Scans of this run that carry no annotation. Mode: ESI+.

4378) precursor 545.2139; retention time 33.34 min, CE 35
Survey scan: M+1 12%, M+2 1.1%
189.067;48 | 206.134;5 | 207.031;100 | 526.695;5

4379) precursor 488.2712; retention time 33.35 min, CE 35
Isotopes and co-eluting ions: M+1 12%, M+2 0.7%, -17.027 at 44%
148.948;100 | 216.087;4 | 237.764;7 | 255.231;5 | 291.966;3 | 295.015;13 | 355.407;4 | 356.161;39 | 382.435;4 | 389.083;3 | 391.192;6 | 424.040;6 | 426.362;3 | 445.153;34 | 470.042;40 | 471.303;5 | 474.887;9 | 479.401;6

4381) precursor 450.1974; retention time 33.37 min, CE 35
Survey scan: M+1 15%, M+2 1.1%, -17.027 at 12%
145.015;86 | 162.849;46 | 167.035;52 | 205.035;20 | 217.102;85 | 228.987;13 | 234.959;100 | 252.719;40 | 257.802;11 | 258.940;27 | 265.129;38 | 287.206;35 | 288.140;85 | 294.966;37 | 300.955;90 | 318.304;15 | 320.121;10 | 404.311;8 | 406.029;10 | 432.190;33 | 432.946;18 | 441.019;9

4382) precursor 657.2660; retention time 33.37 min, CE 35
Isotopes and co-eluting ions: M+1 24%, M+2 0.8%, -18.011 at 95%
189.089;40 | 207.002;100 | 231.127;2 | 248.974;2 | 276.994;4 | 289.200;2 | 343.264;2 | 351.204;2 | 379.163;8 | 397.133;21 | 414.938;23 | 450.769;2 | 621.359;3 | 639.175;7

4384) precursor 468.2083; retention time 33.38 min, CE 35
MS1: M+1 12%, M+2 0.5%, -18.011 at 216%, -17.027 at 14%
160.034;13 | 205.953;28 | 249.130;18 | 305.232;17 | 306.373;13 | 308.213;12 | 342.819;25 | 380.896;39 | 384.302;12 | 392.221;20 | 403.213;35 | 406.121;20 | 414.282;20 | 432.365;47 | 448.961;30 | 450.319;100 | 450.949;39

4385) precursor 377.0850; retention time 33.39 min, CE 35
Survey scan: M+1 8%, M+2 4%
215.152;7 | 333.158;100 | 341.311;2 | 358.242;5 | 359.319;10 | 364.371;2 | 367.420;3

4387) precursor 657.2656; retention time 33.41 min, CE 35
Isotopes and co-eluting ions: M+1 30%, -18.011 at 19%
189.104;38 | 206.113;10 | 207.011;100 | 231.061;2 | 379.149;4 | 397.196;18 | 414.436;2 | 415.142;13 | 432.858;4 | 450.765;3 | 639.128;4

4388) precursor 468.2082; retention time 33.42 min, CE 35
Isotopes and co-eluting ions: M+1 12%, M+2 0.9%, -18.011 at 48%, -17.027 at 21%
152.129;16 | 176.996;23 | 181.971;16 | 222.079;15 | 268.233;15 | 280.155;15 | 311.199;15 | 323.170;20 | 368.170;19 | 371.205;20 | 382.361;47 | 392.334;28 | 397.158;29 | 408.312;22 | 414.418;32 | 421.972;19 | 423.266;22 | 425.297;32 | 425.974;15 | 432.355;18 | 450.320;100 | 451.109;21

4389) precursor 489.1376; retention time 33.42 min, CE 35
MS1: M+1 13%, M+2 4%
149.044;5 | 403.339;3 | 445.175;100 | 471.257;6

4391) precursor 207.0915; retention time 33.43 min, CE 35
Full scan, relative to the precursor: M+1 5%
188.988;100

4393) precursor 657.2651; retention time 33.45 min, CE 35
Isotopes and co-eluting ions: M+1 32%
188.995;36 | 206.065;11 | 207.039;100 | 230.993;2 | 248.834;3 | 277.010;3 | 379.111;6 | 397.129;19 | 415.053;16 | 432.949;2

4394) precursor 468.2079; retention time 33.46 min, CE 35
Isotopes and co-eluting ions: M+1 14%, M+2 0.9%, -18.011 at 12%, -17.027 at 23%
150.067;9 | 229.187;16 | 246.212;19 | 271.204;16 | 289.058;19 | 298.344;21 | 305.064;34 | 368.122;22 | 368.998;14 | 378.140;14 | 404.281;12 | 414.367;27 | 424.138;12 | 425.394;100 | 449.125;24 | 450.415;95 | 451.222;53

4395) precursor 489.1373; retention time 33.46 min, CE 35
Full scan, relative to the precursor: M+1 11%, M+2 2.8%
148.977;2 | 403.098;3 | 445.254;100 | 471.220;9

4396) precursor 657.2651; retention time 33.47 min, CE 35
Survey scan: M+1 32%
189.052;36 | 190.133;3 | 207.020;100 | 208.039;12 | 248.931;2 | 277.078;3 | 379.279;3 | 396.992;19 | 398.142;5 | 415.002;10 | 432.929;4

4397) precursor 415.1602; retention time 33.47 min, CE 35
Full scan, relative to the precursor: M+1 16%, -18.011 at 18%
138.979;6 | 149.028;13 | 167.018;49 | 189.124;6 | 231.086;9 | 247.109;5 | 249.136;4 | 251.130;3 | 253.089;13 | 258.984;4 | 275.057;11 | 276.939;4 | 289.189;7 | 292.998;7 | 326.066;3 | 353.173;5 | 369.143;18 | 371.310;6 | 379.280;19 | 387.207;8 | 397.157;100 | 405.470;5

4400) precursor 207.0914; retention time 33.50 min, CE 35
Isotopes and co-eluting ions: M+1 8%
188.958;100

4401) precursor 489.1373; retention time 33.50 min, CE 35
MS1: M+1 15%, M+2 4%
149.039;2 | 403.248;5 | 445.181;100 | 471.325;6

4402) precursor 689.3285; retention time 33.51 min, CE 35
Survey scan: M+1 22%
207.092;68 | 231.091;5 | 259.009;20 | 285.069;28 | 294.983;100 | 297.097;5 | 302.920;33 | 313.064;14 | 320.764;9 | 333.213;12 | 350.092;5 | 350.840;10 | 366.793;8 | 432.850;5 | 464.727;8 | 481.917;5 | 482.983;59 | 513.317;5 | 629.816;9 | 662.481;7 | 665.683;4 | 671.239;15

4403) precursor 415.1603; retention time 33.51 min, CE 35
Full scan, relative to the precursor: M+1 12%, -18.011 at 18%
149.075;12 | 167.066;42 | 177.082;5 | 189.074;4 | 207.124;6 | 229.103;5 | 231.160;6 | 235.126;7 | 253.220;15 | 271.172;6 | 276.952;10 | 289.055;10 | 293.119;7 | 333.986;5 | 349.337;7 | 351.274;12 | 353.215;8 | 369.210;22 | 379.118;31 | 387.176;20 | 397.261;100 | 404.362;6

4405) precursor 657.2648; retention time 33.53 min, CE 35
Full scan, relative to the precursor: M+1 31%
188.989;36 | 190.060;3 | 207.027;100 | 208.128;7 | 212.881;2 | 231.029;3 | 248.979;2 | 277.187;3 | 379.135;8 | 397.088;17 | 415.022;18 | 416.179;4 | 433.150;2 | 450.747;3

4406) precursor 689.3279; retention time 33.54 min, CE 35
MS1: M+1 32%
207.128;74 | 249.066;11 | 258.927;25 | 276.910;6 | 285.161;14 | 295.002;100 | 302.784;24 | 321.007;11 | 332.944;25 | 339.078;6 | 350.830;8 | 433.912;6 | 447.329;5 | 464.529;6 | 465.194;13 | 482.112;16 | 482.957;35 | 557.136;10 | 651.900;12 | 671.111;11 | 671.747;6 | 679.570;7

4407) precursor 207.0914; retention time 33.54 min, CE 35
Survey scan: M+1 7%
189.035;100

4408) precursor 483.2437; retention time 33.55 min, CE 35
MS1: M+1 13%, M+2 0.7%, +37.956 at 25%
164.925;3 | 249.187;3 | 279.232;4 | 289.096;8 | 291.860;4 | 315.297;4 | 326.118;3 | 335.186;18 | 338.362;9 | 347.150;3 | 351.070;3 | 355.976;4 | 363.112;6 | 364.993;6 | 398.395;10 | 423.763;11 | 433.363;4 | 437.499;12 | 441.937;24 | 458.258;7 | 459.715;5 | 465.274;100

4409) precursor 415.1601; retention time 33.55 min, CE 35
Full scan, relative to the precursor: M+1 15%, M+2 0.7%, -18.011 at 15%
149.081;15 | 166.989;67 | 189.142;6 | 191.020;7 | 200.918;7 | 229.062;11 | 233.152;5 | 257.042;6 | 275.064;10 | 276.897;8 | 293.123;6 | 327.102;6 | 349.107;7 | 351.100;17 | 369.268;29 | 370.247;10 | 379.197;22 | 385.224;8 | 387.233;17 | 388.771;7 | 397.113;100 | 405.814;5

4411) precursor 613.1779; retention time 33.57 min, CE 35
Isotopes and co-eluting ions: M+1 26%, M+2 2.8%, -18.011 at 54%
207.049;3 | 405.209;2 | 475.205;9 | 559.272;6 | 577.247;57 | 594.624;8 | 595.321;100

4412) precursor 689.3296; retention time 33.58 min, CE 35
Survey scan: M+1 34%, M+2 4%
206.123;8 | 207.121;64 | 223.060;5 | 231.106;5 | 241.182;5 | 258.854;17 | 285.252;18 | 295.076;100 | 302.152;8 | 302.969;23 | 312.904;13 | 331.390;3 | 332.986;23 | 338.970;6 | 350.330;9 | 350.960;14 | 464.994;6 | 482.870;49 | 557.366;3 | 604.223;8 | 635.252;3 | 671.144;11

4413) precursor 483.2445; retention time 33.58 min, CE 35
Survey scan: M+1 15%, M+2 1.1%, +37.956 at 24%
181.995;8 | 205.059;14 | 235.253;9 | 289.135;21 | 299.031;17 | 303.329;16 | 315.381;8 | 323.309;9 | 329.143;8 | 335.262;15 | 361.091;12 | 393.036;8 | 397.430;19 | 398.300;10 | 425.839;7 | 437.274;9 | 439.272;18 | 440.540;8 | 441.902;36 | 447.292;33 | 465.186;100 | 466.953;16

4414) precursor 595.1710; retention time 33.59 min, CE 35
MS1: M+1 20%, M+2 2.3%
189.076;8 | 207.137;18 | 271.081;100 | 379.261;3 | 409.249;3 | 421.244;2 | 427.234;4 | 439.277;3 | 457.160;40 | 475.138;14 | 481.297;7 | 499.242;6 | 511.145;11 | 523.275;7 | 529.226;11 | 541.242;9 | 559.233;21 | 577.259;94

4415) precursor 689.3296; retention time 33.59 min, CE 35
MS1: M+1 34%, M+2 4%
207.125;52 | 241.060;14 | 249.225;6 | 259.101;19 | 267.089;10 | 285.156;12 | 295.027;100 | 295.985;7 | 302.863;37 | 312.861;31 | 321.166;4 | 332.959;19 | 339.240;6 | 350.712;31 | 465.307;6 | 482.873;48 | 557.253;5 | 617.108;3 | 623.880;4 | 653.515;3 | 671.217;9 | 672.292;6

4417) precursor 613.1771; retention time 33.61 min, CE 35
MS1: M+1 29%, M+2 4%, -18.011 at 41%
475.144;7 | 493.114;3 | 559.248;8 | 577.202;50 | 595.217;100

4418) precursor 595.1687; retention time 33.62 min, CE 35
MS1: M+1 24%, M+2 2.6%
189.034;6 | 207.019;12 | 271.097;73 | 379.253;3 | 409.139;3 | 427.262;4 | 439.255;3 | 457.146;43 | 475.296;13 | 481.212;7 | 499.296;7 | 511.198;14 | 523.335;9 | 529.182;14 | 541.232;10 | 559.268;26 | 577.236;100

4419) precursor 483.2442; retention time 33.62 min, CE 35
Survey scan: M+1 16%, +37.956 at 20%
171.092;5 | 247.290;4 | 289.133;16 | 303.182;10 | 310.271;9 | 320.351;6 | 321.299;14 | 335.166;21 | 337.294;20 | 347.289;10 | 351.303;8 | 355.376;7 | 361.915;5 | 363.250;10 | 383.122;7 | 418.316;5 | 424.353;17 | 429.274;5 | 439.266;6 | 442.310;5 | 447.374;6 | 465.252;100

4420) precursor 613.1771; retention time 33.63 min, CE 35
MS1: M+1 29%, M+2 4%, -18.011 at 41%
189.001;4 | 293.036;4 | 348.165;6 | 366.144;3 | 394.238;4 | 406.311;4 | 446.354;7 | 451.380;10 | 457.372;3 | 474.696;4 | 475.438;4 | 476.698;4 | 497.363;6 | 506.442;4 | 556.327;10 | 560.145;10 | 570.466;4 | 577.159;25 | 578.249;73 | 585.725;3 | 595.115;36 | 596.255;100

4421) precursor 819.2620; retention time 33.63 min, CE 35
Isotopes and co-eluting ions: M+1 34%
457.159;5 | 475.129;12 | 493.007;4 | 511.144;3 | 541.104;2 | 559.160;10 | 577.272;53 | 595.165;100 | 612.943;74

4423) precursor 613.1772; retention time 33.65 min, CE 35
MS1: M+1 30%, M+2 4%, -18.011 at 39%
475.220;7 | 492.987;2 | 541.321;2 | 559.230;6 | 577.238;55 | 595.160;100

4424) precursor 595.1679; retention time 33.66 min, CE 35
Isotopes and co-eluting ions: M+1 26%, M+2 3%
188.986;4 | 207.057;7 | 271.109;45 | 355.250;2 | 379.144;2 | 409.196;3 | 427.214;3 | 439.269;3 | 457.179;42 | 475.227;14 | 481.278;7 | 499.252;7 | 511.278;12 | 523.311;8 | 529.218;15 | 541.193;9 | 559.194;27 | 577.182;100

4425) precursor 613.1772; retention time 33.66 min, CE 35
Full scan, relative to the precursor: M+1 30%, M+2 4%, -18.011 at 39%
237.176;7 | 290.025;5 | 316.118;7 | 362.276;5 | 385.308;7 | 421.262;11 | 434.197;10 | 446.348;5 | 451.354;25 | 452.393;7 | 458.210;5 | 488.280;5 | 523.965;5 | 537.878;12 | 541.090;5 | 542.301;5 | 560.365;12 | 566.547;18 | 577.858;97 | 578.545;9 | 595.389;66 | 596.310;100

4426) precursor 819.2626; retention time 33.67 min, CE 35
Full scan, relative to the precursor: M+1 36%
457.307;6 | 475.240;12 | 493.095;3 | 541.258;5 | 559.271;10 | 577.199;58 | 595.254;100 | 596.325;2 | 612.981;83

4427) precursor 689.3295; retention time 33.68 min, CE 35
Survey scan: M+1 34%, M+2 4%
207.123;54 | 222.883;4 | 249.135;4 | 258.830;29 | 277.077;6 | 285.073;17 | 294.972;100 | 302.759;40 | 312.819;25 | 321.013;6 | 332.937;12 | 339.146;5 | 350.760;20 | 464.940;14 | 482.771;63 | 557.249;4 | 630.216;4 | 632.804;6 | 640.673;5 | 642.173;4 | 653.681;5 | 672.439;4

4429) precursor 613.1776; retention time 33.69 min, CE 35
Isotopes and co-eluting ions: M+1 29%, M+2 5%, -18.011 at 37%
207.182;3 | 208.064;8 | 268.972;3 | 279.070;4 | 301.719;8 | 405.189;8 | 408.393;3 | 437.333;6 | 451.256;3 | 452.136;4 | 458.210;7 | 475.277;3 | 476.307;9 | 514.261;4 | 523.152;2 | 552.431;2 | 567.535;9 | 577.510;22 | 578.357;50 | 596.173;100 | 596.888;5

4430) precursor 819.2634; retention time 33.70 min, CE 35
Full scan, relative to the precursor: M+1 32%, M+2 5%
457.215;6 | 475.202;10 | 493.165;4 | 511.240;2 | 541.219;4 | 559.333;13 | 577.262;64 | 595.196;100 | 596.179;2 | 612.993;87 | 613.889;3

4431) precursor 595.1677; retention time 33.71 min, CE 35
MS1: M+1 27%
271.122;58 | 272.184;13 | 457.196;30 | 458.203;35 | 475.194;10 | 476.153;12 | 481.294;4 | 482.337;5 | 499.218;4 | 500.298;5 | 511.180;9 | 512.139;11 | 523.308;4 | 524.241;8 | 529.184;12 | 530.280;14 | 541.220;5 | 542.203;11 | 559.172;19 | 560.290;25 | 577.214;81 | 578.180;100

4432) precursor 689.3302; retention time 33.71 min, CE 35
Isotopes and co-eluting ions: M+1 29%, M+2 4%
206.993;93 | 208.197;8 | 232.124;5 | 240.944;15 | 249.230;20 | 258.823;45 | 285.197;30 | 294.990;100 | 295.967;16 | 302.840;79 | 312.886;23 | 332.792;20 | 349.320;7 | 350.693;16 | 351.895;7 | 447.209;5 | 482.269;7 | 482.875;43 | 483.799;12 | 560.672;5 | 640.888;6 | 672.125;6

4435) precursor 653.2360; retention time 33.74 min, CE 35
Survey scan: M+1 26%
188.219;2 | 189.038;37 | 206.047;9 | 207.123;100 | 634.312;8 | 635.318;6 | 641.818;2

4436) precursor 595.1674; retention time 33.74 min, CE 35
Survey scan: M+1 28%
271.096;41 | 272.168;10 | 457.241;34 | 458.276;30 | 475.170;12 | 476.169;10 | 481.185;4 | 482.323;6 | 499.232;4 | 500.185;6 | 511.148;9 | 512.279;10 | 523.197;5 | 524.319;8 | 529.212;10 | 530.224;13 | 541.216;7 | 542.327;8 | 559.220;21 | 560.221;23 | 577.229;100 | 578.285;89

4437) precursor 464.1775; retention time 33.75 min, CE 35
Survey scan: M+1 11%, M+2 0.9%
163.015;10 | 171.175;3 | 176.876;4 | 235.151;2 | 271.026;2 | 302.084;2 | 302.997;6 | 320.681;71 | 321.331;14 | 333.220;43 | 338.920;100 | 356.243;8 | 375.290;6 | 419.312;4 | 428.087;2 | 440.654;3 | 445.235;2 | 446.187;12 | 455.817;2

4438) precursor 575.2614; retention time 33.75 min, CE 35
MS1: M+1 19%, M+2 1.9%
189.017;45 | 207.018;100 | 215.128;4 | 313.187;6 | 327.319;2 | 335.151;3 | 345.213;2 | 411.305;2 | 413.312;4 | 443.055;3 | 459.259;2 | 537.205;3 | 557.207;14

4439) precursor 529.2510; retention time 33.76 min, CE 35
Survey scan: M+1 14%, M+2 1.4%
224.980;15 | 287.248;25 | 321.238;12 | 351.400;15 | 353.220;15 | 367.228;16 | 380.757;14 | 414.852;31 | 426.949;26 | 445.143;84 | 459.071;20 | 463.886;20 | 467.293;9 | 468.993;33 | 483.172;12 | 500.487;12 | 509.539;26 | 511.198;100 | 520.590;20

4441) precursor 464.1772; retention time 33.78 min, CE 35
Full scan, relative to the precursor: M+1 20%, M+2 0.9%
145.006;4 | 162.889;17 | 302.267;3 | 303.043;5 | 320.850;100 | 333.207;7 | 338.338;5 | 338.963;69 | 356.143;4 | 445.985;3 | 446.916;3

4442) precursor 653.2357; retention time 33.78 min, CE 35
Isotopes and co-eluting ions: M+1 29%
189.112;43 | 206.064;13 | 207.086;100 | 563.029;3 | 616.274;3 | 634.357;13 | 635.235;6 | 644.437;3

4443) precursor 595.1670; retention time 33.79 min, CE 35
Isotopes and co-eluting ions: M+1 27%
271.080;19 | 272.134;5 | 457.229;35 | 458.289;26 | 475.204;12 | 476.282;8 | 481.333;5 | 482.352;4 | 499.259;4 | 500.309;4 | 511.216;8 | 512.290;7 | 523.189;4 | 524.201;6 | 529.148;14 | 530.179;10 | 541.181;6 | 542.266;8 | 559.213;21 | 560.280;20 | 577.183;100 | 578.177;77

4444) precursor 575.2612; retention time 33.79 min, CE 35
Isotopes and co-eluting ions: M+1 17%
172.944;3 | 189.086;66 | 206.994;100 | 215.113;3 | 247.268;3 | 311.061;2 | 313.199;12 | 327.285;5 | 339.053;3 | 344.315;2 | 361.181;2 | 413.386;5 | 416.197;2 | 485.430;2 | 517.605;2 | 531.667;2 | 535.693;2 | 537.246;9 | 551.135;3 | 556.463;5 | 557.270;8 | 562.653;6

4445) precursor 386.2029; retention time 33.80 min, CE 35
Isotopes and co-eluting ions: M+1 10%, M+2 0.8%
114.995;9 | 133.149;3 | 159.086;3 | 162.944;10 | 176.897;7 | 179.183;8 | 219.207;5 | 234.808;4 | 236.822;28 | 241.094;3 | 258.895;21 | 263.292;3 | 269.143;3 | 294.770;100 | 340.400;8 | 343.328;9 | 356.267;10 | 359.183;4 | 363.841;4 | 367.353;9 | 368.154;13 | 368.786;40

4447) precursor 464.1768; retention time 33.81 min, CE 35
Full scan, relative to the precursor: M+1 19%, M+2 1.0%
145.008;7 | 158.967;2 | 162.965;21 | 266.865;5 | 270.827;4 | 284.778;2 | 288.032;3 | 303.040;7 | 321.062;86 | 333.203;7 | 338.944;100 | 356.177;4

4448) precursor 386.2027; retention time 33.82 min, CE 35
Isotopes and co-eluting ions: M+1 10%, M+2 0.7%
114.882;7 | 207.124;5 | 213.118;5 | 236.925;24 | 259.020;45 | 266.316;5 | 267.827;4 | 279.293;5 | 284.209;7 | 287.178;9 | 294.853;100 | 296.358;5 | 313.386;5 | 323.145;11 | 326.039;8 | 343.254;24 | 346.381;17 | 351.366;5 | 367.398;5 | 368.340;43 | 369.130;19 | 376.661;5

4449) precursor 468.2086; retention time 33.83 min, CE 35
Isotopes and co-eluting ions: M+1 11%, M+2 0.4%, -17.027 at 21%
150.077;15 | 174.062;43 | 259.260;17 | 291.845;14 | 293.288;74 | 305.156;17 | 328.870;22 | 337.197;17 | 344.394;14 | 354.265;35 | 364.074;37 | 365.862;19 | 380.068;42 | 383.322;15 | 393.784;14 | 406.357;14 | 407.896;20 | 423.189;35 | 432.095;29 | 449.292;21 | 450.118;100 | 450.796;30

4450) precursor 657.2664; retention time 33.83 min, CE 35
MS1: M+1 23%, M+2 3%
189.049;47 | 207.085;100 | 275.045;3 | 289.024;3 | 319.221;2 | 353.156;2 | 357.280;2 | 379.107;10 | 397.140;17 | 414.931;16 | 453.311;18 | 473.126;4 | 525.092;3 | 536.961;5 | 580.037;8 | 620.959;2 | 638.617;3 | 639.429;18 | 641.151;6

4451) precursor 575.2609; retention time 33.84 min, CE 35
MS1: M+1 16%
188.976;44 | 207.000;100 | 247.094;2 | 313.194;16 | 327.322;2 | 339.400;5 | 411.308;3 | 455.391;4 | 476.502;2 | 493.495;2 | 529.217;6 | 543.888;4 | 556.763;6 | 557.434;5

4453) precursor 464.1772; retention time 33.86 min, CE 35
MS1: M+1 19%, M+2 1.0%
144.940;5 | 162.967;21 | 266.763;4 | 270.835;4 | 284.923;3 | 302.996;8 | 320.321;19 | 321.007;100 | 338.930;85 | 356.283;8 | 446.261;4 | 446.943;4

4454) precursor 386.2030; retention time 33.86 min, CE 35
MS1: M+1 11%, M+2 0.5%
114.944;6 | 151.015;2 | 179.064;3 | 206.876;5 | 236.106;5 | 236.979;26 | 283.118;3 | 294.159;12 | 294.947;100 | 319.820;3 | 323.029;2 | 328.367;5 | 335.216;3 | 339.118;4 | 340.707;3 | 343.121;10 | 345.396;2 | 350.169;3 | 358.409;3 | 359.103;3 | 367.802;8 | 368.767;70

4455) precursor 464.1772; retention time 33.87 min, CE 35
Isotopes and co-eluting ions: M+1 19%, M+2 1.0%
144.968;6 | 162.860;21 | 163.941;11 | 176.879;2 | 237.094;2 | 252.919;3 | 266.803;2 | 303.019;12 | 303.998;3 | 317.092;8 | 320.236;18 | 320.930;70 | 321.821;78 | 333.301;7 | 338.839;100 | 339.988;70 | 343.317;3 | 356.227;3 | 402.283;3 | 419.311;2 | 421.226;6 | 447.215;24

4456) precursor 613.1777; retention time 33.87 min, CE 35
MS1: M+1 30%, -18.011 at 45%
302.725;3 | 348.416;3 | 373.370;5 | 379.312;3 | 391.146;16 | 409.299;25 | 422.966;8 | 435.271;5 | 439.266;8 | 453.318;4 | 463.210;3 | 475.236;3 | 485.280;5 | 531.746;3 | 544.239;4 | 549.044;8 | 560.202;3 | 561.295;16 | 566.131;8 | 578.016;4 | 579.284;47 | 597.122;100

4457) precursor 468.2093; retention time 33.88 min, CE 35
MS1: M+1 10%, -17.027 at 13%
192.914;17 | 293.116;100 | 321.928;12 | 333.124;14 | 334.412;26 | 336.139;51 | 346.113;11 | 351.309;27 | 353.304;16 | 361.133;17 | 419.160;27 | 422.820;19 | 424.026;22 | 432.378;16 | 433.040;17 | 441.361;28 | 445.217;44 | 449.214;14 | 450.366;39 | 451.064;44 | 458.794;22 | 459.960;39

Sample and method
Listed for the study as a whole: Petroselinum crispum, blank sample
MS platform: LTQ-FT (Thermo Fisher Scientific)
Sample: organism: Petroselinum crispum; cultivar: Paramount; tissue: shoot
Project: LC-MS analysis of parsley
